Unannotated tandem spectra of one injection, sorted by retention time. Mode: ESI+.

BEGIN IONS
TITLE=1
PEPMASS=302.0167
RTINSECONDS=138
112.0894 100
92.9739 80
98.0802 80
129.9744 75
286.1227 69
228.1827 65
END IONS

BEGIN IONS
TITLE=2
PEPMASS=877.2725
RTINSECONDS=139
293.0921 100
294.0856 38
295.1597 25
637.3276 22
315.0825 16
692.0679 13
588.3525 12
293.2040 11
292.9315 9
605.4702 9
233.8457 9
292.7652 9
452.1589 9
289.8004 4
293.7072 4
END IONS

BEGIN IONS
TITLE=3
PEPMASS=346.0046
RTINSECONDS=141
302.0186 100
112.0941 72
346.0075 36
97.0737 25
111.0831 22
303.0315 21
113.0977 12
145.9839 10
114.9691 10
258.0290 7
115.9895 7
265.0902 7
110.9751 6
260.0222 6
313.2687 6
127.9742 6
100.9629 6
130.9928 6
304.0185 6
128.9522 5
259.0354 5
118.8440 5
END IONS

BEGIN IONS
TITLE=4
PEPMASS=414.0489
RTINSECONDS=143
285.0081 100
414.0497 79
124.9984 60
126.0099 52
112.0323 20
127.0080 18
100.0003 16
98.9957 14
107.0579 12
97.9962 10
262.0154 9
349.0393 9
368.0383 9
287.0097 8
140.0276 8
257.0185 8
277.0359 7
296.0658 7
338.0382 7
276.0335 7
286.0975 7
106.0688 7
END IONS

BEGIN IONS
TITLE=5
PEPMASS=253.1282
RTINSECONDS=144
103.0353 100
133.0858 19
131.0677 16
102.0527 10
133.9622 9
136.0180 9
121.0722 7
107.0638 4
73.9632 2
105.0352 2
END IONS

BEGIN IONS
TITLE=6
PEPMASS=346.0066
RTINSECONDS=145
302.0127 100
112.0960 70
258.0252 45
97.0731 32
113.0970 26
303.0274 16
95.0540 16
126.0107 11
299.0454 10
98.0789 8
109.0734 8
99.0938 8
96.9551 7
111.0863 7
325.0138 6
148.9776 6
256.0241 6
343.0233 6
263.0574 6
284.0139 6
262.8481 5
304.0132 5
END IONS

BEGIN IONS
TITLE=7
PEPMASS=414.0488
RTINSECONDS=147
285.0056 100
125.0014 49
126.0059 33
112.0330 17
286.0130 14
324.0439 11
156.0164 9
287.0049 8
352.0504 8
127.0148 7
293.0656 7
336.0632 7
101.9866 7
391.1510 6
123.9877 6
260.0827 6
128.0232 6
396.0307 6
354.0654 5
100.0165 5
260.0037 5
263.0636 5
END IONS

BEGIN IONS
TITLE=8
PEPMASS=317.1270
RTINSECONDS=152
315.0700 100
102.0281 36
294.0883 27
299.0163 26
275.0487 23
95.0586 14
114.0308 14
247.0983 13
267.1150 13
88.0314 12
125.0035 12
289.0536 12
107.0804 11
100.0146 11
295.0720 9
108.0392 8
300.0254 8
175.0905 8
104.9765 8
287.0911 8
270.0809 7
137.0789 7
END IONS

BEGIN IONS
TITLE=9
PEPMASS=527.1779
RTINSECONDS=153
102.0518 100
293.0956 94
114.0592 22
525.1291 18
345.9804 17
406.0406 15
160.0500 14
266.0273 14
302.0202 13
132.0720 13
104.0637 13
284.9994 11
103.0464 11
236.0975 9
84.0292 9
401.2642 8
283.1107 7
115.0440 6
292.8638 6
294.0848 5
335.7979 3
339.2498 3
END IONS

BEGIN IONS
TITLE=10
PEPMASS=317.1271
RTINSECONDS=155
315.0752 100
102.0436 25
295.1000 25
289.0615 22
294.0985 21
283.0351 21
100.0260 20
110.0538 19
122.0559 17
119.0686 16
130.0427 16
275.0445 16
195.8345 15
97.9923 14
173.0668 14
260.0083 10
275.1867 10
109.0734 9
101.0486 8
315.3615 8
274.7273 6
314.8749 6
END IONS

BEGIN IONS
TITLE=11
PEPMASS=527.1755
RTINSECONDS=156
102.0541 100
293.0878 75
132.0599 55
349.0121 23
434.2785 16
114.0580 15
450.1538 12
244.7465 10
302.0131 10
345.9789 10
524.2918 10
303.0041 8
384.0266 8
484.1845 8
133.0576 6
234.9996 6
482.6872 6
293.8242 5
113.0381 4
117.9829 4
295.8963 4
341.9968 4
END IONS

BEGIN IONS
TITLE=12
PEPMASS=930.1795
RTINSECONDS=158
641.1179 100
293.1064 91
295.0912 61
640.1038 60
349.0129 46
638.1118 43
639.1011 42
101.0502 36
602.0798 31
305.0267 27
337.0419 22
522.1262 22
764.1946 21
350.1418 20
761.2196 18
643.3318 18
639.7474 15
294.0840 14
581.2473 14
386.0090 13
492.1610 11
816.4959 11
END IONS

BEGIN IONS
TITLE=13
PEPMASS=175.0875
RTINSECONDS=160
102.0461 100
94.9956 16
98.0324 11
52.0159 11
131.0098 11
75.9990 9
103.0726 5
102.9413 3
END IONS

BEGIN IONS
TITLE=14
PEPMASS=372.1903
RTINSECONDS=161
372.1941 100
94.0598 38
121.0469 24
102.0314 23
154.0845 23
99.0176 22
95.0643 17
112.0148 13
101.0658 13
122.0710 12
111.0253 10
100.0206 9
311.0379 8
354.1666 8
126.0301 7
336.9985 7
126.1120 6
150.0036 6
116.0412 6
110.0009 6
119.0665 6
93.0561 6
END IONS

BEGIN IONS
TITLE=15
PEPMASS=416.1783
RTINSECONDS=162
94.0594 100
372.1888 87
102.0348 72
122.0573 56
114.0322 44
100.0150 43
121.0568 42
126.0310 32
154.0773 27
93.0479 21
112.0183 21
99.0212 21
111.0187 20
373.1903 19
127.0305 18
354.1705 17
175.0814 17
119.0723 15
96.0720 14
101.0652 14
106.0620 12
120.0701 12
END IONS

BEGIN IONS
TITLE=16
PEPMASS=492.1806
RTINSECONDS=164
316.1469 100
492.1831 85
299.1226 28
317.1481 18
354.1136 11
115.0533 6
137.0474 5
178.0813 5
301.1218 5
119.0423 4
318.1547 4
143.0443 4
267.1018 3
298.9254 3
446.1922 3
268.1006 3
120.0754 3
101.0171 3
116.0951 3
298.0505 3
163.0663 2
341.0117 2
END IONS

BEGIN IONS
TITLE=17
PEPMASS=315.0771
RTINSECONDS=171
315.0724 100
105.0281 9
109.0605 4
127.0727 4
113.9901 4
120.0421 3
110.0485 3
313.0898 3
257.0960 3
299.0216 3
111.1523 2
125.0289 2
157.1633 1
298.7622 1
END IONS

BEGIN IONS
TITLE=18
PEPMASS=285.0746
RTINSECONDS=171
285.0735 100
130.0415 10
257.0692 8
162.1011 7
192.0090 6
104.0419 5
103.0356 5
154.0474 5
259.0956 4
85.0465 1
144.0399 1
94.0799 1
END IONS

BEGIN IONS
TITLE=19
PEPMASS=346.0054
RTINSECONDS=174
302.0173 100
112.0956 52
111.0985 22
258.0211 21
116.9819 19
127.9751 16
303.0182 15
115.0561 13
145.9845 13
99.0798 13
110.0918 13
183.9843 13
130.9897 12
137.9746 12
95.0479 11
109.0651 11
106.0632 10
269.1373 10
284.1342 9
114.0282 9
214.0380 9
285.0007 9
END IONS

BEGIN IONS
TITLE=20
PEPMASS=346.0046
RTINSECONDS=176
302.0169 100
112.0965 71
303.0155 56
111.0873 37
346.0095 26
309.0572 15
258.0529 14
97.0686 13
97.9583 13
304.0144 13
95.0580 12
240.0308 12
236.2029 11
312.2211 11
124.9973 11
300.0406 11
107.0629 11
116.9796 11
128.0678 11
98.9743 10
301.0362 9
305.0131 9
END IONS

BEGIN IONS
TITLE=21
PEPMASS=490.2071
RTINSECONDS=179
297.1519 100
298.1537 14
103.0360 9
316.1595 7
279.1357 7
490.2041 4
102.0310 4
340.0876 4
267.0326 3
123.0746 3
280.1330 3
106.0283 3
382.3751 3
288.0717 3
104.0355 3
331.9748 3
341.2064 3
122.9988 2
300.1223 2
428.0234 2
101.0227 2
107.0761 2
END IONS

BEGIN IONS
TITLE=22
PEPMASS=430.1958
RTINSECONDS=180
430.1928 100
105.0292 90
122.0526 55
314.0828 36
125.0009 33
324.0927 33
275.1496 32
342.1758 32
383.0469 27
94.0561 26
387.2967 26
426.0345 26
339.0148 26
385.1663 26
414.9568 21
331.0484 16
362.8593 13
245.8443 12
121.1468 10
309.0791 6
273.2086 5
END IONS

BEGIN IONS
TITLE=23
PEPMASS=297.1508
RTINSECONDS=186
103.0340 100
160.0535 17
104.0405 11
122.1048 10
177.0970 9
134.0851 7
258.2177 5
88.9955 3
105.0323 2
115.8860 2
238.8332 2
103.9227 1
END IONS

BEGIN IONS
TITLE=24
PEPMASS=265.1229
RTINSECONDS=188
130.0459 100
91.0478 89
136.0716 14
92.0511 12
147.0749 9
102.0488 6
131.0449 5
101.0640 5
103.0371 2
84.0350 2
104.0374 1
137.0850 1
171.0764 1
130.1492 1
132.0530 1
129.0569 1
END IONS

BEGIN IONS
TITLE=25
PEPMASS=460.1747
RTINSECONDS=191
104.0419 100
304.0042 28
458.1742 23
385.0075 23
107.0689 21
383.0700 21
342.0362 20
342.9771 20
382.9007 20
346.0124 19
347.0110 18
120.0576 18
375.0852 17
312.0586 17
432.9662 16
339.9574 15
349.0820 15
460.1777 15
366.0284 15
306.0335 14
201.1573 13
275.0464 13
END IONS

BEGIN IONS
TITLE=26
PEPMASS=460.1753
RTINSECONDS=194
346.0140 100
104.0443 81
112.0917 62
102.0994 42
232.2017 33
358.0323 31
287.0368 29
373.1939 28
396.0735 28
410.1435 28
313.1037 27
302.0262 27
349.1847 25
307.0248 24
414.1586 24
369.8762 22
374.1292 22
232.1131 22
303.0025 21
94.0526 20
213.1446 20
133.0886 18
END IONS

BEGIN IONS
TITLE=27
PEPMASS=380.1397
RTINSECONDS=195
380.1431 100
120.0674 29
93.0466 16
204.1016 11
100.0143 8
114.0525 7
361.1345 7
106.0563 6
173.0697 6
160.0844 6
347.0852 5
128.0236 5
262.0811 5
288.1364 5
121.0706 5
311.0823 5
189.0778 5
344.0093 4
135.1049 4
325.0700 3
335.1291 3
305.3177 2
END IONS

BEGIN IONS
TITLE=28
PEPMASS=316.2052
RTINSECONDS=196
102.0869 100
103.0873 13
103.0365 11
297.1512 8
123.1192 6
131.0656 5
156.9622 4
129.1059 3
271.0283 3
280.9946 3
299.0414 3
298.1468 3
101.0173 3
289.0625 3
300.0119 3
300.1070 3
301.0037 2
178.7845 2
105.9257 1
298.8914 1
104.0765 1
END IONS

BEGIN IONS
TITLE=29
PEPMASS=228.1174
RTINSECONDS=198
104.0480 100
92.0452 38
105.0478 34
119.0572 20
174.0630 18
159.1065 17
129.0382 16
173.0578 16
117.0476 16
185.0627 13
104.9656 9
106.0437 9
120.0499 8
141.9872 5
140.0859 4
83.0431 3
103.0556 2
110.1079 2
END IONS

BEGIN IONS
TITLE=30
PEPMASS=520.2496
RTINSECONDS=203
327.1943 100
328.1982 18
344.1842 12
368.1264 12
133.0782 3
329.2037 3
342.1487 2
115.0471 2
352.0806 2
518.1727 2
504.1813 2
283.1631 2
345.1759 2
74.8735 1
369.1283 1
314.1328 1
101.0635 1
369.8394 1
105.0327 1
392.0355 1
327.8895 1
151.0693 1
END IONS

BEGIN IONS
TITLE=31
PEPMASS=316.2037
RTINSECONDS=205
102.0868 100
316.2031 72
123.1114 17
103.0934 15
105.0308 14
107.0813 11
281.2066 9
279.1472 7
83.0799 7
287.0398 6
211.2444 5
114.8414 5
314.3398 3
END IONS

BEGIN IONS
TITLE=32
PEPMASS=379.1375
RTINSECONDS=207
379.1343 100
106.0628 35
134.0228 25
104.0443 19
132.0335 18
141.0604 17
94.0573 17
120.0729 16
130.0436 12
147.0934 12
216.1041 12
129.0441 11
118.0578 11
142.0587 10
336.1041 9
298.0901 9
360.1424 9
88.0090 9
299.0727 9
364.0650 9
117.0486 8
144.0582 8
END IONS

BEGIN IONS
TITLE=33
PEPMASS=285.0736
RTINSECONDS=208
285.0724 100
271.0375 5
120.0648 5
206.0914 4
91.0474 4
118.0589 4
98.9952 4
100.9861 4
257.0907 3
99.0850 3
193.0916 3
281.0651 3
131.0583 3
154.0367 2
120.9774 2
259.0641 1
104.0390 1
END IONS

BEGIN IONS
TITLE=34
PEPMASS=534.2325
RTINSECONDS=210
341.1796 100
343.0836 52
271.0021 26
344.0899 22
342.1784 19
269.9986 17
103.0330 11
295.1674 10
419.9781 9
534.2307 9
271.9987 9
345.0789 8
272.9983 8
463.0310 7
323.1715 6
102.0337 5
297.1471 5
265.1700 4
94.0631 4
293.0951 4
419.0873 4
465.0242 3
END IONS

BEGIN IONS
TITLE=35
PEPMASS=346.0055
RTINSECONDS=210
327.1986 100
133.0836 33
302.0113 33
328.1980 19
283.1664 15
303.0144 9
272.9963 7
258.0259 7
112.0926 5
284.1629 5
132.9738 4
96.0605 4
111.1010 3
116.0718 3
128.9418 3
309.2623 3
99.0864 3
329.1950 3
97.0692 3
259.0538 3
263.1115 3
310.1982 3
END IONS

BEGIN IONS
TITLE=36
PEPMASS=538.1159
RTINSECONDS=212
345.0814 100
343.0829 78
271.9940 51
538.1187 51
269.9966 42
346.0838 33
273.0023 32
536.1194 30
271.0031 29
344.0886 27
465.0258 14
463.0268 13
421.9853 10
419.9899 6
274.0050 5
347.0999 4
464.0220 3
100.1082 3
466.0356 3
257.9827 1
255.9836 1
391.0412 1
END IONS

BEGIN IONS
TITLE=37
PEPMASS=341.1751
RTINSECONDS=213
103.0337 100
133.0824 16
327.1932 12
131.0733 4
114.0315 4
271.0023 4
89.0603 4
104.0376 3
110.0535 3
304.0879 3
126.0061 3
97.0573 3
99.0720 3
296.2154 3
100.0120 3
187.0113 3
296.1187 3
87.0305 2
154.0211 2
105.9554 2
108.0485 2
132.0765 2
END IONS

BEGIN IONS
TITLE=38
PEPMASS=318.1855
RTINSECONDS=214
318.1853 100
111.0738 11
91.0529 8
105.0678 8
316.0651 7
316.2032 6
299.0645 6
117.0688 6
107.0486 5
103.0873 5
108.0472 4
276.8571 4
143.0053 4
96.0786 2
105.0086 1
END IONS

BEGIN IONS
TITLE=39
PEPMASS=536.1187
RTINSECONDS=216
343.0839 100
345.0845 83
269.9949 52
536.1161 44
271.9941 42
344.0883 37
273.0020 27
346.0906 26
271.0009 25
463.0278 14
465.0248 12
421.9830 10
419.9852 10
341.1703 6
464.0324 4
466.0215 4
265.1734 3
347.0923 3
120.0394 2
274.0064 2
245.9510 2
363.1545 2
END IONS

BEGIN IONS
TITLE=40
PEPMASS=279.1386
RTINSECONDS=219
202.1866 100
131.0086 72
121.0251 65
93.0287 63
96.0882 60
103.0369 57
144.0366 48
255.1937 30
106.0406 18
END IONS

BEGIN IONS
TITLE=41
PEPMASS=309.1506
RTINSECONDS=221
103.0296 100
104.0409 54
191.0860 47
163.0977 46
257.9224 46
109.0625 45
210.7759 27
215.8397 21
END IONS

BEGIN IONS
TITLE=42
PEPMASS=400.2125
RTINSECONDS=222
400.2106 100
309.1462 83
279.1378 67
103.0349 63
355.1600 32
356.1610 31
310.1483 22
147.0618 22
100.0156 18
311.1483 17
251.1844 16
333.1344 12
293.1334 12
357.1602 12
108.0973 11
398.1402 11
104.0398 11
291.1539 11
93.0461 10
239.8199 10
280.1352 10
191.9851 10
END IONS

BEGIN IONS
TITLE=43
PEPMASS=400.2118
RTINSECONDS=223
103.0322 100
355.1517 69
400.2122 55
309.1521 54
346.0000 37
279.1351 35
356.1687 32
280.1420 28
358.1230 27
297.0384 18
99.0830 17
310.1541 17
93.0507 16
298.0080 15
398.3462 15
362.0919 13
175.0888 13
302.9980 13
391.0795 12
294.0478 12
112.0907 11
348.1638 11
END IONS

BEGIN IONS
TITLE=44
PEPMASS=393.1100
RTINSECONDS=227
393.1057 100
100.0127 6
149.0261 3
356.1489 3
359.1841 2
118.0840 2
279.0675 2
347.4268 2
95.0597 2
335.0881 2
368.1281 2
358.0832 2
315.1363 1
316.1310 1
349.1664 1
299.1114 1
329.2339 1
321.3952 1
357.9003 1
195.1973 1
282.9107 1
122.0512 1
END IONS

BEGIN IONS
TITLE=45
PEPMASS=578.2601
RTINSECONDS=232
385.2013 100
578.2568 20
386.2071 16
103.0366 13
367.1855 7
339.1978 5
387.2112 3
133.0798 3
341.1710 3
370.0657 2
297.1353 2
368.1781 2
293.0990 2
283.1666 1
112.0889 1
518.1997 1
299.2933 1
323.1683 1
437.9455 1
385.0071 1
460.1212 1
285.1794 1
END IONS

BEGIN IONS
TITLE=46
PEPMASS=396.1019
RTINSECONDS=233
299.1243 100
316.1536 65
396.0993 44
115.0467 29
267.1032 18
379.0731 15
137.0518 13
317.1533 11
300.1285 9
283.0803 9
362.0708 8
103.0529 8
116.1058 8
230.0486 8
394.1358 8
119.0597 7
360.1446 7
91.0458 7
330.0546 7
346.0044 7
377.0866 6
318.1360 6
END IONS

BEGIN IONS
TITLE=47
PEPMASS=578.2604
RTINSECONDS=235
385.2030 100
386.2052 24
578.2593 15
103.0371 14
367.1871 10
339.2034 6
293.0980 5
133.0767 3
387.2065 2
341.1661 2
297.1512 2
384.9846 2
265.1612 2
285.1791 2
388.2152 1
406.0491 1
385.7350 1
94.0563 1
268.1654 1
386.0452 1
103.9138 1
384.8557 1
END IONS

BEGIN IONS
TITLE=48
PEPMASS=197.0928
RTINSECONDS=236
120.0354 100
137.0781 52
153.9484 46
143.0711 34
93.0349 27
92.9441 22
END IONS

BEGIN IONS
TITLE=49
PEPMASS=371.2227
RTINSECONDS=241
103.0336 100
279.1416 34
133.0797 28
371.2198 28
309.1627 21
327.1945 11
355.1577 10
283.1666 10
297.1408 7
134.0809 5
291.2735 4
311.2582 4
369.3818 4
311.1578 4
94.0574 4
280.1384 4
291.1289 4
96.0507 4
147.0805 4
121.0711 4
143.0588 4
286.3121 3
END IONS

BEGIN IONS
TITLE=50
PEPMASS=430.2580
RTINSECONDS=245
385.1998 100
430.2607 48
103.0351 24
339.1874 21
386.2064 17
342.1760 11
269.9853 6
148.1049 6
131.0598 5
311.1278 5
368.1862 5
144.0900 5
295.1789 5
367.1933 5
117.0841 4
250.2368 4
352.0729 4
253.1197 4
272.0475 4
289.0423 4
372.2243 4
384.9685 4
END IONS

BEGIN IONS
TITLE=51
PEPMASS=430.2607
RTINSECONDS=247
385.1968 100
103.0373 27
386.2035 21
363.0446 15
280.0879 14
295.1653 10
428.1744 9
313.1797 9
121.0801 7
284.0555 7
352.0419 7
98.9951 7
397.0010 7
327.2162 7
139.0315 7
110.0728 6
339.2200 6
399.1904 6
192.0651 6
391.0535 6
97.0192 6
122.9108 6
END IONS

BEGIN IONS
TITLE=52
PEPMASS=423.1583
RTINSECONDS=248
421.1638 100
423.1599 34
363.1592 6
364.1556 2
421.4564 1
END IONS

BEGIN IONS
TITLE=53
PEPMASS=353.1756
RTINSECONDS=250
103.0366 100
131.0704 32
133.0813 25
130.0642 23
349.0872 23
351.1070 20
97.0670 19
94.0525 18
175.0793 16
280.9995 14
126.0959 10
341.2528 5
END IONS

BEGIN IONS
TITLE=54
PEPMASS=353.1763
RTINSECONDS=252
103.0312 100
106.0614 22
117.0631 22
299.1645 19
145.0729 18
279.1316 16
319.0341 16
351.1589 16
317.0268 15
319.8109 11
338.7305 11
118.0533 9
348.9000 9
94.0651 8
351.0468 8
103.8859 7
281.0981 4
349.0218 4
262.9747 3
301.6813 3
END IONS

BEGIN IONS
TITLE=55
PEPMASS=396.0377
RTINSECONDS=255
103.0351 100
235.1151 16
295.1703 15
321.0401 10
318.2114 10
99.0381 10
94.0555 9
101.0051 9
308.0513 9
309.0648 9
359.2408 9
299.1483 8
320.1021 8
292.0132 7
322.0366 7
147.0999 7
267.1643 7
100.0108 6
352.2103 6
373.8127 6
122.0538 5
102.9520 5
END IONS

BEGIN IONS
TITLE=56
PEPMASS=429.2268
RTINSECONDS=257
103.0324 100
285.0062 37
125.9956 36
153.0275 34
396.2047 34
348.0712 34
353.0505 32
399.2188 32
379.8909 29
334.9975 27
318.9942 26
350.0471 26
259.0570 25
330.9165 25
318.0066 23
138.0780 23
381.0139 23
144.0248 22
283.7916 22
367.2084 22
413.3725 22
352.0637 21
END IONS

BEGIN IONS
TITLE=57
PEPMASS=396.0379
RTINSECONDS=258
103.0376 100
124.9990 19
324.0327 15
316.1531 9
279.1267 8
302.1212 8
131.0766 8
156.0367 8
270.1431 7
280.0357 7
340.1472 7
353.0498 7
112.0414 7
150.9161 7
167.0263 7
126.0067 7
102.0420 7
124.0222 6
295.1812 6
341.2018 6
343.0817 6
288.0751 6
END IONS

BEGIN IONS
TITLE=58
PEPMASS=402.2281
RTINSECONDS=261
103.0353 100
385.2008 86
133.0781 34
339.2023 26
386.1972 22
131.0653 15
367.1864 10
96.0544 9
279.1443 9
327.1948 8
104.0379 8
309.1946 8
260.9949 7
98.0037 7
354.1747 7
128.0116 6
302.0360 6
328.2087 6
87.0321 6
105.0374 6
364.7188 6
296.1698 6
END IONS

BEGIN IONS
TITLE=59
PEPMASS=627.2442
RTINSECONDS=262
627.2427 100
451.2128 26
393.2132 23
431.2327 11
452.2084 7
432.2249 7
302.0280 6
429.2386 6
625.6223 6
453.2220 5
430.2352 5
546.9260 5
395.9936 5
425.8830 4
320.0286 4
421.2150 4
434.0141 4
305.2502 4
265.7202 4
415.0492 4
485.0280 4
358.9618 4
END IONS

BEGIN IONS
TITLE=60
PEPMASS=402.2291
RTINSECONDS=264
103.0343 100
385.2087 55
339.1975 15
367.1848 14
101.0196 13
91.0435 12
121.0884 12
153.0122 12
284.1941 12
313.1663 12
104.0425 12
133.0724 12
293.0371 12
288.9983 11
268.1279 10
327.2025 10
398.9472 10
303.9944 10
321.0545 10
366.8634 10
126.0183 10
295.1694 9
END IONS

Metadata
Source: Homo sapiens
Mass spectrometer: micrOTOF-Q II
Material: blood
Extract: acetonitrile-methanol (1:1)
Clinical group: COVID-19 (SARS-CoV-2), hospitalized
Method: reverse phase C18, ESI positive, micrOTOF-Q II
Data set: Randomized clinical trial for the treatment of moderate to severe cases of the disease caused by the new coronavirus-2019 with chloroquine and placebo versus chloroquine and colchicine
